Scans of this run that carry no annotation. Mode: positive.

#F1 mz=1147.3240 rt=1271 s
[267.1166,6];[282.0076,15];[326.0831,15];[354.9918,40];
[356.0549,9];[429.1522,18];[430.2355,7];[446.2733,4];
[1087.3232,6];[1111.1167,24];[1112.1501,100]

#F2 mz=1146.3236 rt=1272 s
[267.0686,17];[281.2028,8];[340.9448,28];[354.9548,60];
[371.0588,15];[415.0793,6];[429.0700,43];[503.0533,6];
[577.2136,8];[593.0961,6];[723.6826,6];[889.2409,6];
[1110.4752,36];[1111.3041,100]

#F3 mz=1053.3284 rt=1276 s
[799.4880,10];[831.0440,21];[890.8750,21];[910.2220,12];
[932.3784,11];[933.5625,15];[952.2154,15];[964.9868,100];
[968.5460,24];[997.1536,11];[1013.1309,20];[1016.5717,10];
[1017.4642,16];[1035.5908,53]

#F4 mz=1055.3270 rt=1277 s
[522.6014,31];[668.8117,15];[803.7433,26];[852.2093,14];
[878.9320,23];[892.2975,36];[892.9698,16];[937.0148,46];
[965.9756,14];[966.9214,100];[970.3204,34];[973.1400,19];
[995.8331,29];[1025.6536,27]

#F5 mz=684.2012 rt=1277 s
[147.0658,11];[149.0450,21];[207.0326,11];[221.0845,43];
[225.0431,19];[239.0952,10];[266.9992,11];[281.0514,19];
[285.0099,12];[341.0179,100];[355.0700,60];[359.0287,51];
[400.9846,16];[429.0889,37]

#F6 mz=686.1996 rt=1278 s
[149.0447,40];[221.0842,66];[225.0430,29];[341.0174,94];
[342.0182,55];[343.0154,100];[355.0696,57];[356.0703,33];
[357.0675,61];[359.0283,45];[360.0288,27];[361.0260,48];
[429.0884,24];[431.0865,46]

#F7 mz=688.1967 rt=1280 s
[149.0447,30];[221.0842,41];[223.0804,32];[341.0171,32];
[342.0181,36];[343.0152,100];[344.0157,42];[345.0132,35];
[357.0671,60];[358.0675,23];[359.0621,23];[361.0258,52];
[431.0862,34];[433.0844,24]

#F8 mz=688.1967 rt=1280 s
[341.9367,6];[342.9287,17];[343.9224,9];[344.9381,9];
[355.0922,6];[355.9973,9];[357.0117,19];[357.9879,10];
[358.9755,12];[429.0205,15];[430.0182,27];[431.0048,100];
[432.0064,58];[432.9857,82]

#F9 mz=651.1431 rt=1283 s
[207.0378,21];[221.1121,40];[295.0421,24];[355.1055,100];
[415.1009,16];[429.1048,63];[488.9925,100];[533.0916,11];
[562.9951,60];[565.4471,13];[593.2935,17];[598.3456,13];
[632.7269,25];[633.7001,14]

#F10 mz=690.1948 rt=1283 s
[221.0842,34];[223.0805,49];[227.0393,29];[343.0154,79];
[344.0150,66];[345.0128,100];[346.0125,30];[357.0675,52];
[358.0680,43];[359.0645,60];[361.0269,41];[362.0255,33];
[363.0233,46];[433.0846,44]

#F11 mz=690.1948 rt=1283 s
[343.0008,11];[344.0409,10];[345.0506,13];[357.1388,12];
[358.0670,12];[359.0634,16];[360.1491,6];[430.0721,8];
[431.0824,35];[432.0844,47];[433.0716,100];[434.0782,46];
[435.0622,47];[690.2045,14]

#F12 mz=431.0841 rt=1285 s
[147.0655,11];[149.0447,23];[151.0415,8];[326.9837,5];
[341.0177,18];[342.0182,21];[343.0153,100];[359.0281,8];
[360.0289,9];[361.0259,50];[431.0865,10]

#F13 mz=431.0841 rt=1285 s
[341.0659,19];[342.0733,17];[343.0596,100];[361.0378,10]

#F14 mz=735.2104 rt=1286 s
[283.3323,18];[284.1180,15];[357.1959,19];[443.1624,13];
[592.5968,25];[599.1462,38];[650.1981,18];[675.3766,41];
[676.1479,14];[677.2156,21];[677.9550,16];[716.9149,57];
[717.6618,100];[718.5343,29]

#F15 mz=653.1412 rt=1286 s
[283.1657,33];[355.0153,32];[416.0352,28];[431.2065,47];
[489.0153,31];[490.9730,100];[564.1840,21];[565.2734,32];
[582.3314,24];[609.7108,35];[617.5438,35];[634.3503,21];
[635.7806,31];[636.3977,24]

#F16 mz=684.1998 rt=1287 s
[147.0654,11];[149.0446,21];[207.0320,11];[221.0840,40];
[225.0425,19];[239.0947,9];[266.9986,10];[281.0508,17];
[285.0093,11];[341.0172,100];[355.0692,57];[359.0278,47];
[400.9838,14];[429.0882,35]

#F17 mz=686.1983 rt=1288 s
[149.0446,40];[221.0840,62];[225.0426,30];[281.0508,24];
[341.0173,82];[342.0175,49];[343.0150,100];[355.0692,48];
[356.0700,32];[357.0673,54];[359.0278,48];[360.0287,26];
[361.0258,48];[431.0862,45]

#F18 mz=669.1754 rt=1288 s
[143.0227,35];[205.0623,43];[213.8392,44];[283.2632,57];
[311.2944,100];[326.9766,47];[338.3383,54];[373.7389,41];
[393.6945,43];[394.2466,40];[536.9386,40]

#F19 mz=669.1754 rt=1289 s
[283.2678,78];[311.3750,100];[312.3905,33];[524.4118,19];
[584.3121,76];[609.5162,26];[611.9055,22];[626.3264,33];
[633.6387,27];[640.4400,17];[641.3928,25];[642.3925,28];
[650.8123,28];[651.5038,67]

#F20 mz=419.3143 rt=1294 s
[85.0644,22];[127.0172,62];[148.9182,42];[275.0319,100];
[293.0821,31]

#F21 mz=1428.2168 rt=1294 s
[465.3135,27];[868.4286,45];[1020.3728,43];[1243.4973,45];
[1308.9537,59];[1312.3175,28];[1343.6423,24];[1350.6532,66];
[1372.0641,23];[1393.6700,100];[1397.7212,31];[1407.2200,72];
[1411.3157,63];[1412.1755,26]

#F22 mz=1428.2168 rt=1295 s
[847.3605,20];[874.5590,29];[959.8665,31];[1196.4843,28];
[1200.5797,37];[1270.6389,22];[1310.3059,20];[1337.6486,52];
[1342.6125,29];[1343.2229,100];[1368.8615,25];[1369.8481,100];
[1370.7301,22];[1409.9537,68]

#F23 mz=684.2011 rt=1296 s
[147.0655,12];[149.0447,22];[207.0321,12];[221.0841,43];
[225.0426,19];[239.0948,9];[266.9988,11];[281.0510,18];
[285.0096,12];[341.0174,100];[355.0693,57];[359.0280,50];
[400.9839,14];[429.0882,37]

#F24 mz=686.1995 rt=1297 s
[149.0445,44];[221.0840,57];[225.0426,30];[281.0504,23];
[341.0170,95];[342.0179,48];[343.0148,100];[355.0693,55];
[356.0700,30];[357.0670,63];[359.0280,43];[360.0283,26];
[361.0256,50];[431.0865,43]

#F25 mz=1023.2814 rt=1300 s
[498.5361,16];[632.4327,21];[651.4395,15];[743.1000,27];
[787.0648,15];[935.0404,15];[938.4780,22];[941.4667,79];
[947.6421,17];[965.5784,28];[987.5715,42];[989.7973,16];
[1004.6946,100];[1006.9503,24]

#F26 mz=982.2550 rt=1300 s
[149.0449,10];[207.0323,5];[223.0630,16];[225.0436,10];
[266.9989,20];[281.0506,40];[285.0095,25];[299.0613,23];
[341.0177,43];[355.0695,100];[359.0273,20];[415.0410,6];
[429.0859,13];[495.2541,4]

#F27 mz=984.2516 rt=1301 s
[267.0501,35];[280.9731,58];[340.9674,33];[342.9430,34];
[355.0229,100];[356.0559,31];[357.0234,35];[371.0870,70];
[373.0256,30];[429.0943,44];[430.0700,32];[445.0999,40];
[446.1276,34];[447.0902,39]

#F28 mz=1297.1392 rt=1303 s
[1160.8781,4];[1174.1832,4];[1174.9680,19];[1248.9696,31];
[1262.9341,100];[1264.9431,12]

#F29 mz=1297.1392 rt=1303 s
[1173.0223,4];[1173.9950,23];[1247.9425,35];[1261.3578,17];
[1262.0648,100];[1263.9561,18]

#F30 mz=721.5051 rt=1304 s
[423.2203,19];[603.7738,20];[636.3957,81];[639.1099,28];
[661.2664,74];[663.3251,64];[663.9561,25];[678.7388,17];
[685.4631,32];[691.2243,21];[702.7260,50];[703.4303,100];
[704.3041,69];[716.7081,18]

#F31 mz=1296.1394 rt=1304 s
[1172.9849,24];[1246.9333,25];[1260.9557,100];[1263.0145,15]

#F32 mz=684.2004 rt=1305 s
[147.0655,12];[149.0447,21];[207.0323,11];[221.0842,45];
[225.0427,19];[239.0948,10];[266.9987,10];[281.0511,18];
[285.0097,12];[341.0175,100];[355.0695,58];[359.0282,51];
[400.9838,14];[429.0884,36]

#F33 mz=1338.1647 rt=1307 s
[836.0260,34];[855.1842,51];[1028.0028,35];[1101.9147,62];
[1150.4957,51];[1239.1140,57];[1249.4866,46];[1250.3375,81];
[1259.1719,48];[1278.8750,48];[1293.7725,47];[1301.7693,52];
[1309.0355,47];[1319.8643,100]

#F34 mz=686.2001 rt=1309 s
[147.0655,24];[149.0447,39];[221.0842,57];[225.0430,26];
[341.0176,85];[342.0181,47];[343.0153,100];[355.0695,43];
[356.0700,22];[357.0675,54];[359.0280,43];[360.0288,22];
[361.0260,52];[431.0860,31]

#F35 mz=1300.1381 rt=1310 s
[1176.9209,25];[1250.9166,29];[1264.8116,100];[1265.5081,5];
[1266.8656,22]

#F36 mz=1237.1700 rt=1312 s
[1026.9257,7];[1100.1454,6];[1101.0052,56];[1114.9515,29];
[1130.9844,5];[1188.8882,100];[1202.3850,20];[1203.0360,98];
[1204.0433,4];[1205.0790,27];[1220.9768,10]

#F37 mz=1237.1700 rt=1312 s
[1011.8762,6];[1025.9470,10];[1098.8960,10];[1099.9082,46];
[1112.9932,7];[1113.8817,28];[1129.8489,5];[1187.8096,100];
[1188.4910,6];[1201.8541,91];[1203.8173,29];[1219.8258,13]

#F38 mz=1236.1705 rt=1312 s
[1010.9055,5];[1024.9104,15];[1098.8711,48];[1112.8612,27];
[1186.8807,100];[1200.9060,95];[1202.9816,23];[1219.0051,7]

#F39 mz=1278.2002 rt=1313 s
[649.4230,28];[894.4235,27];[1109.3486,53];[1161.1865,100];
[1188.6171,17];[1191.4198,16];[1195.0159,29];[1216.9097,46];
[1220.6974,34];[1239.7894,38];[1249.8076,18];[1258.3640,18];
[1260.6820,22];[1261.8549,61]

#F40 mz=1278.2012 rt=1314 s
[748.7231,17];[796.8667,37];[834.5177,15];[953.8096,58];
[1083.2256,14];[1128.0686,29];[1162.2178,23];[1198.5123,31];
[1220.2646,83];[1225.5023,100];[1226.9751,25];[1227.8928,16];
[1242.8937,13];[1261.0056,73]

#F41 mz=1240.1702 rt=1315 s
[1027.8834,5];[1028.9541,10];[1100.8785,9];[1101.9255,11];
[1102.8567,42];[1115.9218,6];[1116.9473,26];[1190.2635,21];
[1191.0620,100];[1204.8560,88];[1206.8978,38];[1222.9766,14]

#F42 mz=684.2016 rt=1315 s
[147.0654,13];[149.0446,25];[207.0320,13];[221.0840,43];
[225.0426,21];[239.0948,10];[266.9987,13];[281.0509,19];
[285.0093,15];[341.0173,100];[355.0692,50];[359.0280,52];
[400.9838,16];[429.0881,22]

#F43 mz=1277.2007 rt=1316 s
[1075.6918,25];[1100.1323,27];[1101.0944,33];[1159.7087,28];
[1175.9459,25];[1189.0432,42];[1192.4501,60];[1217.2203,100];
[1219.7740,35];[1223.6152,38];[1235.8754,31];[1239.5160,31];
[1240.8965,28];[1259.8447,84]

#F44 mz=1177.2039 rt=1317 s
[595.9777,6];[924.8793,8];[967.2629,20];[1001.6801,10];
[1039.9570,7];[1040.8143,37];[1088.4132,13];[1089.9606,17];
[1128.9398,53];[1141.8290,17];[1142.9257,50];[1144.4956,20];
[1145.1200,22];[1160.9146,100]

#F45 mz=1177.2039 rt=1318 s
[951.9874,16];[1000.6451,34];[1015.0107,22];[1039.9272,15];
[1040.8988,14];[1054.0645,31];[1089.1648,19];[1128.1233,100];
[1135.7488,13];[1142.0890,42];[1142.7864,14];[1144.1016,36];
[1160.0094,78];[1167.8063,12]

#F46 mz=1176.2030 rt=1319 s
[952.8867,12];[999.9474,10];[1013.8652,21];[1039.0754,24];
[1052.9069,54];[1087.8987,55];[1091.2689,12];[1127.1268,100];
[1138.0808,15];[1140.9673,51];[1143.0880,29];[1157.9570,31];
[1159.1453,74];[1159.8108,11]

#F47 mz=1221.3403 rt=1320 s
[281.0090,9];[299.0304,9];[340.9692,23];[355.0390,26];
[356.0835,11];[357.1076,20];[429.0368,31];[430.1255,13];
[445.1729,12];[504.8990,16];[726.2411,9];[727.0918,11];
[1186.0166,46];[1187.2561,100]

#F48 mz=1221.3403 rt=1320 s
[281.0481,22];[282.0773,13];[296.9380,15];[341.0440,16];
[345.1440,16];[355.0021,32];[356.0143,28];[371.1180,13];
[429.0583,55];[430.0555,67];[503.0108,34];[1170.1498,18];
[1185.6903,74];[1186.3102,100]

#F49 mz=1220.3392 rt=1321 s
[281.0016,6];[299.0344,8];[324.9049,12];[340.9760,28];
[354.9778,49];[371.0406,13];[428.9807,60];[503.0137,33];
[577.0754,11];[1131.8771,6];[1181.5311,8];[1182.8582,15];
[1184.4794,22];[1185.1257,100]

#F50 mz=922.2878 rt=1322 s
[147.0657,5];[149.0445,12];[207.0319,6];[223.0635,13];
[225.0424,8];[266.9985,23];[281.0507,35];[285.0092,27];
[299.0610,14];[341.0171,48];[355.0691,100];[359.0278,22];
[371.1000,5];[429.0874,11]

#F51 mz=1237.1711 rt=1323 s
[1026.9528,11];[1100.3167,14];[1100.9755,41];[1114.9045,51];
[1130.1770,24];[1131.0077,58];[1188.9244,100];[1202.5022,20];
[1203.1913,41];[1205.0007,21];[1220.8575,32]

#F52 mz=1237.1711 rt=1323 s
[891.9846,5];[1011.5192,4];[1026.0208,8];[1099.9410,50];
[1113.0450,9];[1114.0581,41];[1129.8517,62];[1187.0261,11];
[1187.9987,100];[1202.0226,40];[1203.2794,5];[1204.0551,15];
[1219.0972,5];[1220.0616,28]

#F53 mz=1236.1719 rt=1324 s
[1024.9657,12];[1098.9180,43];[1112.9486,53];[1129.0526,66];
[1186.9423,100];[1200.9922,38];[1203.0878,17];[1218.9805,30]

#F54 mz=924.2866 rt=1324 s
[149.0443,16];[223.0624,16];[266.9980,22];[281.0506,44];
[283.0485,18];[285.0092,29];[299.0602,17];[341.0168,47];
[342.0167,23];[343.0158,24];[355.0692,100];[356.0692,45];
[357.0667,56];[359.0274,20]

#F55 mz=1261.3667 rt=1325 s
[683.0590,8];[877.0012,6];[950.9770,11];[996.8537,6];
[1009.7737,19];[1010.9604,23];[1085.0690,47];[1098.9485,43];
[1173.0433,100];[1201.3623,9];[1203.3274,13]

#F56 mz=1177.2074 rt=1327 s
[744.9385,13];[817.1053,10];[893.0791,8];[952.8558,21];
[966.9889,8];[1040.0564,9];[1041.1315,64];[1053.9747,12];
[1055.0667,55];[1090.0592,13];[1129.0231,100];[1143.2515,31];
[1145.1283,65];[1161.1354,47]

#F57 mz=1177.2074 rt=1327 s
[744.0681,5];[877.9085,7];[952.0643,8];[966.0568,9];
[1040.0259,43];[1053.3407,12];[1054.1512,17];[1055.8861,5];
[1070.1250,10];[1128.0464,100];[1142.1310,10];[1144.1499,12];
[1160.0000,31]

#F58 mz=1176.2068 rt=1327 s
[669.9658,5];[682.8167,7];[877.1293,8];[905.0584,5];
[950.7301,16];[964.8707,37];[1038.9587,81];[1052.9877,50];
[1069.0496,19];[1118.5927,5];[1126.8850,100];[1141.0288,22];
[1142.9042,67];[1159.0138,51]

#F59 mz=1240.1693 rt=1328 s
[1014.7525,6];[1028.9291,13];[1102.9270,48];[1116.0388,8];
[1116.9672,52];[1132.7601,49];[1133.5594,9];[1190.1620,21];
[1190.9215,100];[1204.2736,6];[1204.9169,56];[1206.9062,40];
[1222.2451,15];[1223.1372,37]

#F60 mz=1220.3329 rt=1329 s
[340.9447,32];[341.9975,42];[429.0932,56];[430.0776,26];
[503.1287,64];[503.9705,53];[1088.4691,38];[1184.8079,32];
[1185.7457,100];[1187.8857,35];[1189.0306,26];[1191.0122,30];
[1198.4014,36];[1202.9546,39]

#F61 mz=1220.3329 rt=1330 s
[281.0853,29];[340.9920,37];[355.0662,40];[429.1305,40];
[886.8405,25];[1104.9424,23];[1107.8888,34];[1131.7823,23];
[1134.0914,39];[1135.2572,51];[1160.4926,24];[1185.0293,100];
[1187.0964,45];[1203.0220,21]

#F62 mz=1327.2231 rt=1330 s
[1012.8099,15];[1100.1746,47];[1100.9158,58];[1115.1064,38];
[1188.4711,30];[1189.1490,99];[1203.0709,47];[1220.0316,26];
[1220.8398,40];[1276.2975,30];[1277.0653,100];[1278.9918,19];
[1293.0780,52];[1309.8901,28]

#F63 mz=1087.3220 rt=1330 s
[280.9789,31];[341.0543,21];[354.9923,76];[356.0974,41];
[357.0665,34];[428.9929,71];[430.1084,34];[431.0252,37];
[503.0470,37];[505.0513,44];[1038.4849,38];[1039.2228,100];
[1053.2372,52];[1070.9989,24]

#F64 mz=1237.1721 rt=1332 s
[1012.8965,14];[1025.1941,4];[1026.7700,18];[1099.9436,14];
[1100.9032,74];[1114.0419,15];[1115.0200,45];[1131.0194,27];
[1188.8903,100];[1189.5941,5];[1202.8632,54];[1204.9554,14];
[1220.9894,64]

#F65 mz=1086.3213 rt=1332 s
[281.0935,16];[355.0607,70];[356.1820,37];[371.0781,18];
[429.0252,47];[430.2045,13];[503.1517,22];[504.1158,32];
[966.1281,19];[1038.1384,57];[1052.1284,35];[1054.0565,100];
[1069.4479,17];[1070.1339,79]

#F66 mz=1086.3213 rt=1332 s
[280.9736,14];[341.0296,9];[355.0450,37];[371.1102,8];
[429.0503,27];[445.1625,5];[503.0630,22];[577.1573,6];
[965.0461,17];[982.0420,7];[1037.1564,31];[1051.2861,11];
[1052.9618,100];[1068.9987,64]

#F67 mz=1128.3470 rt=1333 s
[535.9266,20];[734.5142,23];[778.4288,19];[809.4077,38];
[833.8865,34];[952.9428,24];[966.9828,39];[1024.8533,31];
[1040.1100,40];[1041.0339,100];[1042.6932,20];[1085.1680,20];
[1111.7866,30];[1112.8398,38]

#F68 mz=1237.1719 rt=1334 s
[1011.7983,7];[1025.9891,17];[1099.1230,16];[1100.0452,60];
[1113.1477,7];[1114.0181,41];[1130.0563,14];[1187.9094,100];
[1202.0574,62];[1202.8107,5];[1204.0742,33];[1218.8944,4];
[1220.0557,54]

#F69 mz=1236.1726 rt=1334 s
[965.0497,5];[1010.9168,10];[1024.9648,13];[1098.8831,71];
[1112.8965,52];[1128.9745,10];[1186.2891,22];[1187.0450,100];
[1201.0385,53];[1202.4933,9];[1203.0964,41];[1218.5059,9];
[1219.1409,41]

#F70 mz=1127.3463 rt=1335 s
[535.0475,17];[641.5885,11];[906.4017,39];[969.8254,11];
[1012.5190,35];[1039.9390,77];[1040.8057,36];[1068.9476,21];
[1070.4948,25];[1071.3298,100];[1076.6086,11];[1078.0217,22];
[1090.6357,15];[1110.2848,18]

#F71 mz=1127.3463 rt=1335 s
[683.1945,16];[742.8685,11];[877.1130,18];[891.0654,26];
[950.9114,23];[951.5904,22];[965.0158,46];[989.8796,15];
[1010.9767,12];[1039.0242,100];[1041.1801,15];[1042.7085,34];
[1074.2889,12];[1108.9338,14]

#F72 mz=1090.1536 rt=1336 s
[968.0352,4];[968.9702,18];[1056.9406,100];[1072.4336,10];
[1073.0386,64]

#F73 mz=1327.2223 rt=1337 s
[1086.0948,13];[1100.0139,61];[1113.9839,29];[1130.1671,11];
[1174.0889,17];[1187.3196,28];[1188.0482,61];[1202.0291,25];
[1203.2739,11];[1204.1968,19];[1219.9895,40];[1275.3062,16];
[1276.0801,100];[1291.9691,50]

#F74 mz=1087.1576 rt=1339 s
[893.5854,4];[967.7466,27];[1055.1782,17];[1056.0049,100];
[1071.5482,25];[1072.1660,54]

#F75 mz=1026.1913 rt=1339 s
[147.0656,39];[149.0446,78];[221.0842,64];[281.0508,31];
[400.9836,34];[460.9495,29];[534.9678,27];[535.9690,30];
[594.9353,32];[595.9362,42];[655.9045,32];[728.9230,50];
[729.9220,100];[743.9719,25]

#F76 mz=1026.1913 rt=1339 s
[905.0795,6];[905.9849,24];[993.9696,100];[1009.9127,11]

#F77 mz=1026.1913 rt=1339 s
[147.0654,27];[149.0447,62];[221.0842,50];[281.0508,19];
[341.0164,18];[400.9836,29];[460.9510,33];[534.9690,35];
[594.9366,50];[608.9897,16];[654.9028,31];[668.9543,19];
[728.9216,100];[742.9756,26]

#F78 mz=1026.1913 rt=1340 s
[904.9734,31];[992.9804,100];[1009.0479,12]

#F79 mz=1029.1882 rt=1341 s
[907.1254,8];[907.9865,31];[995.9857,100];[1012.0215,14]

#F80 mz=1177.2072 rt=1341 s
[953.0356,8];[966.1707,4];[967.0507,8];[1040.1277,6];
[1040.9531,39];[1055.0051,14];[1128.9192,49];[1142.2650,20];
[1143.0535,100];[1143.8135,5];[1145.0900,11];[1160.9391,31]

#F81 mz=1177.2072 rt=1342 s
[951.9116,7];[965.7279,10];[1039.9663,34];[1053.1987,4];
[1053.9370,13];[1126.8359,6];[1128.0090,50];[1141.9242,100];
[1144.0851,7];[1159.4108,5];[1160.0638,21]

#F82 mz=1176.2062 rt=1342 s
[950.9164,11];[964.9248,16];[1038.9434,46];[1052.9423,20];
[1126.9373,53];[1140.1797,14];[1141.0710,100];[1143.0476,11];
[1158.9978,29]

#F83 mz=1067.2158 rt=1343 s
[295.2478,19];[549.0067,100];[624.1163,81];[850.5740,68];
[876.7568,99];[891.0832,56];[892.1000,59];[897.6313,50];
[906.2766,38];[933.2158,22];[979.0440,45];[980.2429,22];
[983.1043,71];[1028.5094,29]

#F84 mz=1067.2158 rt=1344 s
[342.9843,22];[567.4418,44];[890.9711,37];[905.2484,64];
[940.8398,65];[979.3431,100];[982.2499,85];[1004.6564,37];
[1008.2811,49];[1019.8383,34];[1031.3846,47];[1037.8768,80];
[1048.4113,51];[1050.0596,33]

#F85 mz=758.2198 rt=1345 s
[147.0655,24];[149.0447,45];[207.0322,12];[221.0842,44];
[225.0426,20];[281.0509,100];[299.0612,49];[326.9653,12];
[341.0174,71];[344.9759,10];[355.0695,44];[359.0281,35];
[415.0362,52];[429.0884,17]

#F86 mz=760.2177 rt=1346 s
[147.0654,36];[149.0446,67];[221.0841,57];[281.0507,100];
[282.0514,40];[283.0479,48];[299.0610,52];[341.0171,59];
[342.0178,29];[343.0150,45];[355.0693,30];[359.0280,30];
[415.0359,31];[417.0337,42]

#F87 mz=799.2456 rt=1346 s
[93.1201,74];[94.8582,83];[126.0508,88];[153.1987,80];
[221.7787,97];[230.7783,100];[255.8683,83];[730.9500,93]

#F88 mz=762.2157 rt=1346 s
[147.0655,45];[149.0447,85];[221.0841,57];[223.0805,37];
[281.0510,79];[282.0513,59];[283.0481,100];[299.0611,42];
[301.0588,52];[342.0178,40];[343.0151,79];[357.0673,42];
[361.0259,42];[417.0340,57]

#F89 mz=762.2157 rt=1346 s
[281.0962,74];[282.1013,51];[283.0928,100];[284.0923,29];
[285.0688,18];[343.0307,19];[430.1606,22];[431.0976,49];
[432.0840,31];[433.0784,30];[504.1520,27];[505.1332,76];
[506.0942,66];[507.0878,67]

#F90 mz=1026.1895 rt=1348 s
[147.0653,28];[149.0446,54];[221.0842,43];[225.0425,15];
[281.0508,17];[341.0174,15];[400.9836,28];[460.9493,30];
[534.9697,31];[594.9366,36];[654.9034,26];[668.9543,16];
[728.9216,100];[742.9750,28]

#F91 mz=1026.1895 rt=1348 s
[905.0774,29];[992.9701,100];[1008.9373,16]

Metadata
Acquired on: LTQ Velos ETD
Run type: blank
Method: LC-MS/MS lipidomics positive mode
Data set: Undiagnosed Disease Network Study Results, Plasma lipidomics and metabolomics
